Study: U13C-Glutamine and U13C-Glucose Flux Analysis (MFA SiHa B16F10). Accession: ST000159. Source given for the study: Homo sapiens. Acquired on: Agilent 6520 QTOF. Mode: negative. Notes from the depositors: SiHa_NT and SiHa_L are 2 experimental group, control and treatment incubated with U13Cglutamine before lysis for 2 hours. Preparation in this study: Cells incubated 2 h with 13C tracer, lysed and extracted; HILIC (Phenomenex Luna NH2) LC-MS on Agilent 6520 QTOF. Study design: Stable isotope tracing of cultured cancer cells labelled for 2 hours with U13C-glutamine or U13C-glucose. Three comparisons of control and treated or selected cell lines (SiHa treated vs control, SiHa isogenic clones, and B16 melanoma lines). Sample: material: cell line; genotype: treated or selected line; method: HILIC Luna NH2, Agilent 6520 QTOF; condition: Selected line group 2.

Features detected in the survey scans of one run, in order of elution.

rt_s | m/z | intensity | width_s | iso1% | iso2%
1754 | 830.593 | 1.1e3 | 59 | - | -
1755 | 233.046 | 1.7e3 | 66 | - | -
1755 | 192.904 | 1.2e3 | 44 | - | -
1756 | 195.033 | 2.1e3 | 120 | - | -
1756 | 465.170 | 1.4e3 | 14 | - | -
1756 | 228.205 | 1.3e3 | 102 | - | -
1756 | 435.973 | 1.1e3 | 71 | - | -
1759 | 465.124 | 1.7e3 | 14 | - | -
1759 | 996.497 | 1.4e3 | 102 | - | -
1759 | 260.918 | 1.3e3 | 19 | - | -
1759 | 432.264 | 1.1e3 | 27 | - | -
1760 | 194.904 | 2.6e3 | 11 | - | -
1760 | 885.551 | 2.4e3 | 29 | 58 | 44
1760 | 306.075 | 1.4e3 | 55 | - | -
1760 | 443.134 | 1.2e3 | 9 | - | -
1761 | 353.857 | 1.4e3 | 62 | - | -
1761 | 266.152 | 1.3e3 | 42 | - | -
1761 | 272.104 | 1.1e3 | 23 | - | -
1762 | 918.520 | 1.8e3 | 102 | - | -
1762 | 339.895 | 1.3e3 | 8 | - | -
1762 | 290.060 | 1.1e3 | 91 | - | -
1763 | 746.560 | 2.6e3 | 101 | 61 | -
1763 | 444.968 | 1.3e3 | 99 | - | -
1763 | 270.884 | 1.2e3 | 15 | - | -
1766 | 261.128 | 1.2e3 | 69 | - | -
1767 | 263.101 | 1.3e3 | 7 | - | -
1767 | 357.996 | 1.2e3 | 48 | - | -
1768 | 291.101 | 1.3e3 | 15 | - | -
1769 | 325.032 | 1.3e3 | 6 | - | -
1771 | 275.107 | 2.5e3 | 134 | - | -
1771 | 345.011 | 1.1e3 | 28 | - | -
1772 | 194.904 | 2.0e3 | 10 | - | -
1773 | 448.265 | 1.1e3 | 16 | - | -
1774 | 997.499 | 1.1e3 | 93 | - | -
1775 | 263.104 | 1.4e3 | 6 | - | -
1776 | 312.902 | 1.7e3 | 21 | - | -
1776 | 465.123 | 1.6e3 | 14 | 47 | -
1776 | 367.244 | 1.2e3 | 10 | - | -
1777 | 983.009 | 1.5e3 | 8 | - | -
1777 | 407.265 | 1.1e3 | 15 | - | -
1778 | 770.569 | 1.6e3 | 95 | - | -
1778 | 254.905 | 1.1e3 | 15 | - | -
1781 | 413.862 | 1.8e3 | 16 | - | -
1781 | 372.867 | 1.1e3 | 26 | - | -
1781 | 143.108 | 1.1e3 | 130 | - | -
1783 | 260.919 | 1.2e3 | 29 | - | -
1784 | 157.121 | 1.2e3 | 6 | - | -
1784 | 432.260 | 1.1e3 | 50 | - | -
1785 | 265.005 | 1.7e3 | 63 | - | -
1785 | 339.896 | 1.2e3 | 35 | - | -
1787 | 194.937 | 2.9e3 | 9 | - | -
1787 | 465.146 | 1.5e3 | 19 | - | -
1788 | 874.670 | 1.9e3 | 129 | - | -
1790 | 406.160 | 1.9e3 | 58 | - | -
1790 | 437.971 | 1.1e3 | 66 | - | -
1790 | 795.318 | 1.0e3 | 11 | - | -
1791 | 919.523 | 1.2e3 | 56 | - | -
1792 | 253.023 | 2.2e3 | 6 | - | -
1792 | 519.849 | 1.5e3 | 54 | - | -
1793 | 392.290 | 2.3e3 | 202 | - | -
1793 | 176.928 | 1.3e3 | 68 | - | -
1795 | 821.606 | 2.0e3 | 136 | - | -
1796 | 235.182 | 1.5e3 | 24 | - | -
1797 | 794.312 | 2.1e3 | 59 | - | -
1797 | 399.864 | 1.2e3 | 44 | - | -
1797 | 254.908 | 1.2e3 | 13 | - | -
1798 | 494.948 | 1.2e3 | 6 | - | -
1798 | 579.818 | 1.1e3 | 57 | - | -
1799 | 194.928 | 2.8e3 | 5 | - | -
1801 | 820.603 | 3.3e3 | 134 | - | -
1801 | 157.123 | 1.8e3 | 77 | - | -
1802 | 120.038 | 1.2e3 | 21 | - | -
1803 | 312.904 | 2.0e3 | 150 | - | -
1803 | 270.885 | 1.3e3 | 11 | - | -
1804 | 356.000 | 1.3e3 | 59 | - | -
1804 | 155.060 | 1.2e3 | 86 | - | -
1805 | 793.309 | 3.1e3 | 64 | - | -
1806 | 325.029 | 1.7e3 | 85 | - | -
1807 | 726.578 | 1.8e3 | 119 | - | -
1807 | 465.155 | 1.5e3 | 12 | - | -
1807 | 263.105 | 1.1e3 | 24 | - | -
1807 | 579.811 | 1.0e3 | 23 | - | -
1808 | 494.952 | 1.2e3 | 13 | - | -
1808 | 354.856 | 1.1e3 | 24 | - | -
1809 | 291.099 | 1.2e3 | 10 | - | -
1809 | 830.289 | 1.1e3 | 37 | - | -
1809 | 831.285 | 1.1e3 | 53 | - | -
1810 | 455.834 | 1.4e3 | 44 | - | -
1810 | 413.876 | 1.3e3 | 5 | - | -
1810 | 788.545 | 1.1e3 | 27 | - | -
1811 | 871.687 | 3.0e3 | 128 | - | -
1812 | 409.241 | 1.6e3 | 48 | 39 | -
1812 | 829.287 | 1.4e3 | 44 | - | -
1814 | 192.069 | 1.6e3 | 37 | - | -
1814 | 442.868 | 1.0e3 | 24 | - | -
1816 | 705.992 | 2.4e3 | 171 | - | -
1816 | 795.312 | 1.5e3 | 27 | - | -
1816 | 779.578 | 1.1e3 | 110 | - | -
1817 | 873.674 | 3.2e3 | 132 | - | -
1817 | 291.095 | 1.3e3 | 5 | - | -
1818 | 872.683 | 2.0e3 | 127 | - | -
1818 | 259.921 | 1.6e3 | 45 | - | -
1818 | 209.068 | 1.5e3 | 150 | - | -
1819 | 500.840 | 1.6e3 | 127 | - | -
1820 | 312.986 | 1.7e3 | 53 | - | -
1820 | 355.998 | 1.1e3 | 60 | - | -
1821 | 845.631 | 2.2e3 | 37 | - | -
1821 | 330.992 | 1.3e3 | 49 | - | -
1826 | 325.028 | 1.7e3 | 6 | - | -
1826 | 196.905 | 1.6e3 | 21 | - | -
1827 | 265.005 | 1.2e3 | 20 | - | -
1827 | 272.102 | 1.1e3 | 59 | - | -
1827 | 171.138 | 1.1e3 | 120 | - | -
1828 | 778.574 | 2.1e3 | 100 | - | -
1828 | 465.149 | 1.2e3 | 5 | - | -
1829 | 870.621 | 1.4e3 | 61 | - | -
1829 | 277.121 | 1.1e3 | 54 | - | -
1829 | 463.323 | 1.1e3 | 14 | - | -
1830 | 494.950 | 1.4e3 | 10 | - | -
1831 | 297.031 | 1.0e3 | 17 | - | -
1832 | 177.040 | 2.6e3 | 120 | - | -
1832 | 334.145 | 1.3e3 | 29 | - | -
1833 | 325.029 | 1.7e3 | 22 | - | -
1834 | 235.181 | 1.3e3 | 62 | - | -
1835 | 845.632 | 2.3e3 | 29 | - | -
1835 | 339.902 | 1.2e3 | 11 | - | -
1839 | 249.031 | 2.3e3 | 61 | - | -
1842 | 339.897 | 1.2e3 | 53 | - | -
1846 | 413.869 | 1.2e3 | 18 | - | -
1846 | 441.870 | 1.1e3 | 52 | - | -
1846 | 852.625 | 1.1e3 | 64 | 67 | -
1847 | 194.905 | 2.6e3 | 16 | - | -
1848 | 194.930 | 2.9e3 | 8 | - | -
1848 | 211.076 | 2.2e3 | 13 | - | -
1849 | 494.944 | 1.3e3 | 37 | - | -
1849 | 214.915 | 1.1e3 | 9 | - | -
1849 | 463.322 | 1.1e3 | 14 | - | -
1850 | 297.027 | 1.1e3 | 21 | - | -
1850 | 538.946 | 1.0e3 | 164 | - | -
1851 | 291.100 | 1.3e3 | 44 | - | -
1853 | 851.621 | 1.6e3 | 128 | - | -
1854 | 233.046 | 1.9e3 | 48 | - | -
1855 | 194.936 | 2.4e3 | 14 | - | -
1856 | 443.132 | 1.2e3 | 65 | - | -
1857 | 847.632 | 3.4e3 | 124 | - | -
1857 | 288.912 | 1.8e3 | 5 | - | -
1857 | 406.159 | 1.8e3 | 40 | - | -
1859 | 409.240 | 1.3e3 | 40 | - | -
1861 | 202.054 | 1.2e3 | 133 | - | -
1865 | 138.935 | 1.0e3 | 13 | - | -
1867 | 194.928 | 2.7e3 | 27 | - | -
1867 | 465.161 | 1.4e3 | 5 | - | -
1868 | 270.881 | 1.2e3 | 64 | - | -
1868 | 291.102 | 1.1e3 | 14 | - | -
1868 | 263.105 | 1.0e3 | 41 | - | -
1870 | 334.145 | 1.2e3 | 9 | - | -
1872 | 249.027 | 1.8e3 | 9 | - | -
1872 | 465.148 | 1.4e3 | 8 | - | -
1873 | 259.921 | 1.3e3 | 81 | - | -
1875 | 443.134 | 1.1e3 | 5 | - | -
1876 | 291.100 | 1.4e3 | 15 | - | -
1877 | 312.984 | 1.7e3 | 6 | - | -
1878 | 249.034 | 2.2e3 | 7 | - | -
1878 | 330.991 | 1.3e3 | 18 | - | -
1878 | 214.913 | 1.3e3 | 26 | - | -
1881 | 443.127 | 1.2e3 | 7 | - | -
1882 | 312.988 | 1.5e3 | 10 | - | -
1882 | 823.593 | 1.3e3 | 32 | 54 | -
1883 | 599.233 | 1.3e3 | 92 | - | -
1884 | 285.047 | 2.9e3 | 147 | - | -
1884 | 176.928 | 1.1e3 | 40 | - | -
1886 | 194.937 | 3.2e3 | 14 | - | -
1887 | 455.835 | 1.0e3 | 67 | - | -
1887 | 196.994 | 1.0e3 | 38 | - | -
1888 | 465.153 | 1.4e3 | 10 | - | -
1889 | 355.998 | 1.3e3 | 116 | - | -
1889 | 448.988 | 1.2e3 | 26 | - | -
1890 | 211.077 | 2.4e3 | 134 | - | -
1891 | 880.022 | 1.7e3 | 300 | - | -
1891 | 264.008 | 1.6e3 | 122 | - | -
1891 | 380.904 | 1.4e3 | 20 | - | -
1891 | 463.322 | 1.1e3 | 7 | - | -
1892 | 312.985 | 1.5e3 | 10 | - | -
1892 | 334.143 | 1.3e3 | 43 | - | -
1892 | 265.005 | 1.1e3 | 35 | - | -
1893 | 325.030 | 2.1e3 | 44 | - | -
1894 | 192.069 | 1.9e3 | 92 | - | -
1894 | 729.562 | 1.2e3 | 58 | - | -
1894 | 357.999 | 1.2e3 | 9 | - | -
1895 | 357.995 | 1.3e3 | 112 | - | -
1895 | 477.840 | 1.0e3 | 18 | - | -
1897 | 261.058 | 1.1e3 | 125 | - | -
1898 | 599.229 | 1.2e3 | 11 | - | -
1898 | 272.099 | 1.1e3 | 6 | - | -
1899 | 439.877 | 1.6e3 | 88 | - | -
1900 | 138.936 | 1.2e3 | 53 | - | -
1901 | 821.598 | 1.1e3 | 20 | - | -
1902 | 306.074 | 1.2e3 | 13 | - | -
1902 | 330.991 | 1.1e3 | 36 | - | -
1903 | 249.029 | 1.9e3 | 14 | - | -
